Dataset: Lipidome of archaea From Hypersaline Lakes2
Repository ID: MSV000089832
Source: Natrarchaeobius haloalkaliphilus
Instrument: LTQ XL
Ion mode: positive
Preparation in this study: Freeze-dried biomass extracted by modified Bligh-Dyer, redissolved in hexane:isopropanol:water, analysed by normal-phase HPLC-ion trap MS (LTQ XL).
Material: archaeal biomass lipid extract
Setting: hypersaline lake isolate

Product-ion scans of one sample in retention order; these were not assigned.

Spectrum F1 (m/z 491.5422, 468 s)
{"mz": [133.098, 177.186, 221.114, 239.191, 240.228, 297.358, 341.318, 385.293, 403.474, 447.499],
 "abundance": [0.497, 0.205, 0.081, 1.000, 0.084, 0.086, 0.278, 0.231, 0.071, 0.108]}

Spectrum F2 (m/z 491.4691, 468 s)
{"mz": [151.086, 177.226, 221.119, 239.198, 240.231, 341.320, 385.382, 386.377, 403.384, 447.466],
 "abundance": [0.047, 0.194, 0.075, 1.000, 0.094, 0.256, 0.239, 0.047, 0.070, 0.107]}

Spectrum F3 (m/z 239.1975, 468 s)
{"mz": [133.093, 134.116, 177.162, 221.219],
 "abundance": [1.000, 0.056, 0.284, 0.067]}

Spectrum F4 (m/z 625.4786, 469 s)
{"mz": [563.644, 565.860, 575.053, 605.633, 606.590, 607.601, 608.591, 609.521, 614.642, 623.476],
 "abundance": [0.139, 0.188, 0.172, 0.378, 0.727, 0.675, 0.530, 0.160, 0.377, 1.000]}

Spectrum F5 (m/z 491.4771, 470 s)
{"mz": [133.055, 177.098, 221.178, 239.200, 240.198, 253.273, 341.299, 342.310, 385.268, 386.370],
 "abundance": [0.552, 0.202, 0.088, 1.000, 0.078, 0.028, 0.274, 0.040, 0.216, 0.053]}

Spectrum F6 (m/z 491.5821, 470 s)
{"mz": [133.081, 177.077, 221.173, 239.229, 240.265, 341.309, 342.284, 385.321, 403.424, 447.451],
 "abundance": [0.510, 0.188, 0.075, 1.000, 0.088, 0.262, 0.045, 0.251, 0.061, 0.115]}

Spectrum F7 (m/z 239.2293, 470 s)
{"mz": [133.121, 134.180, 151.131, 177.088, 195.211],
 "abundance": [1.000, 0.074, 0.097, 0.272, 0.100]}

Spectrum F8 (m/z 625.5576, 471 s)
{"mz": [588.388, 589.481, 590.585, 605.710, 606.580, 607.484, 608.633, 609.595, 623.553, 625.565],
 "abundance": [0.033, 0.030, 0.027, 0.030, 0.104, 0.058, 0.044, 0.055, 0.136, 1.000]}

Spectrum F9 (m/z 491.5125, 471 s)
{"mz": [133.137, 177.201, 221.234, 239.114, 240.221, 297.364, 341.270, 385.239, 403.428, 447.466],
 "abundance": [0.462, 0.183, 0.099, 1.000, 0.069, 0.103, 0.226, 0.219, 0.058, 0.120]}

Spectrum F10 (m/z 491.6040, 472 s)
{"mz": [133.076, 177.106, 221.224, 239.186, 240.233, 297.344, 341.294, 385.318, 386.367, 447.505],
 "abundance": [0.505, 0.176, 0.090, 1.000, 0.087, 0.075, 0.263, 0.228, 0.066, 0.122]}

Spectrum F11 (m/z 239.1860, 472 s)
{"mz": [89.033, 133.123, 134.075, 151.196, 177.205, 178.218, 195.241, 196.072, 221.209],
 "abundance": [0.276, 1.000, 0.037, 0.079, 0.387, 0.022, 0.134, 0.027, 0.043]}

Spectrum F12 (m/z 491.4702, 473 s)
{"mz": [133.148, 177.132, 221.243, 239.170, 240.280, 341.357, 342.385, 385.370, 403.287, 447.533],
 "abundance": [0.512, 0.205, 0.094, 1.000, 0.109, 0.267, 0.068, 0.227, 0.067, 0.116]}

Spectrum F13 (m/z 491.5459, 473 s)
{"mz": [133.126, 177.210, 221.246, 239.191, 240.294, 341.325, 342.402, 385.311, 386.406, 447.443],
 "abundance": [0.461, 0.184, 0.107, 1.000, 0.068, 0.240, 0.050, 0.223, 0.059, 0.098]}

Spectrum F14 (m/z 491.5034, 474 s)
{"mz": [177.161, 221.250, 239.149, 240.203, 297.322, 341.260, 342.303, 385.314, 403.498, 447.503],
 "abundance": [0.179, 0.088, 1.000, 0.091, 0.102, 0.274, 0.062, 0.228, 0.062, 0.106]}

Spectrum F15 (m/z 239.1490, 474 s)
{"mz": [151.122, 177.161, 178.217, 195.085],
 "abundance": [0.308, 1.000, 0.049, 0.365]}

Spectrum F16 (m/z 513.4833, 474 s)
{"mz": [493.735, 494.514, 495.589, 496.488, 511.520],
 "abundance": [0.089, 0.832, 0.107, 0.064, 1.000]}

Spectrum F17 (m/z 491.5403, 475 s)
{"mz": [151.175, 221.249, 239.173, 240.250, 297.368, 341.342, 342.345, 385.360, 403.470, 447.478],
 "abundance": [0.045, 0.083, 1.000, 0.112, 0.076, 0.254, 0.066, 0.194, 0.055, 0.114]}

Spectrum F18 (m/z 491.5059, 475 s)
{"mz": [151.092, 221.141, 239.179, 240.218, 341.331, 385.361, 386.369, 403.413, 447.399, 448.368],
 "abundance": [0.042, 0.058, 1.000, 0.087, 0.241, 0.262, 0.054, 0.094, 0.105, 0.040]}

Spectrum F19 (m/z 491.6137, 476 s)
{"mz": [133.086, 177.084, 221.153, 239.194, 240.265, 297.372, 341.376, 385.415, 403.389, 447.470],
 "abundance": [0.468, 0.155, 0.083, 1.000, 0.083, 0.082, 0.244, 0.200, 0.056, 0.102]}

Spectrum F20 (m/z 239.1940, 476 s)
{"mz": [177.166, 178.018, 221.210],
 "abundance": [1.000, 0.061, 0.181]}

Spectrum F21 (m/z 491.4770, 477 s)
{"mz": [133.090, 151.144, 177.123, 221.188, 239.224, 240.267, 341.326, 385.321, 386.367, 447.521],
 "abundance": [0.502, 0.054, 0.223, 0.084, 1.000, 0.108, 0.245, 0.234, 0.054, 0.106]}

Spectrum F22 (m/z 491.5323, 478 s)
{"mz": [133.147, 151.179, 177.137, 221.190, 239.205, 297.295, 341.303, 385.312, 403.483, 447.518],
 "abundance": [0.455, 0.046, 0.181, 0.079, 1.000, 0.105, 0.234, 0.204, 0.047, 0.098]}

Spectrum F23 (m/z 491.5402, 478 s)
{"mz": [133.112, 177.133, 221.242, 239.169, 240.237, 297.253, 341.286, 385.243, 403.477, 447.459],
 "abundance": [0.475, 0.194, 0.070, 1.000, 0.082, 0.083, 0.206, 0.204, 0.054, 0.080]}

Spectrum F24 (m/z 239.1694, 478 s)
{"mz": [89.097, 90.117, 133.083, 177.208, 195.227, 196.208, 221.255],
 "abundance": [0.170, 0.020, 1.000, 0.219, 0.102, 0.024, 0.102]}

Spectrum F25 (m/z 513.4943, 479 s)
{"mz": [494.569, 495.482, 511.546],
 "abundance": [0.221, 0.049, 1.000]}

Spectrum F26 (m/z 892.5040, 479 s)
{"mz": [240.871, 326.785, 412.350, 413.036, 445.125, 498.977, 585.161, 671.075, 875.108, 876.135],
 "abundance": [0.385, 0.617, 0.231, 0.281, 0.182, 0.509, 0.440, 0.400, 1.000, 0.343]}

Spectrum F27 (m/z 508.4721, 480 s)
{"mz": [489.524, 491.512, 492.556],
 "abundance": [0.102, 1.000, 0.239]}

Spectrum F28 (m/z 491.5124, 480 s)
{"mz": [133.080, 177.097, 195.179, 221.275, 239.137, 240.178, 341.293, 385.275, 403.463, 447.516],
 "abundance": [0.403, 0.171, 0.048, 0.090, 1.000, 0.079, 0.244, 0.197, 0.056, 0.076]}

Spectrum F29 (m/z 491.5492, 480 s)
{"mz": [133.097, 177.145, 221.220, 239.171, 240.117, 297.309, 341.247, 385.248, 403.470, 447.474],
 "abundance": [0.458, 0.187, 0.079, 1.000, 0.096, 0.063, 0.232, 0.199, 0.047, 0.106]}

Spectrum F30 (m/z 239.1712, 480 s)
{"mz": [133.132, 134.109, 151.190, 177.173, 195.233, 221.160],
 "abundance": [1.000, 0.093, 0.061, 0.198, 0.062, 0.045]}
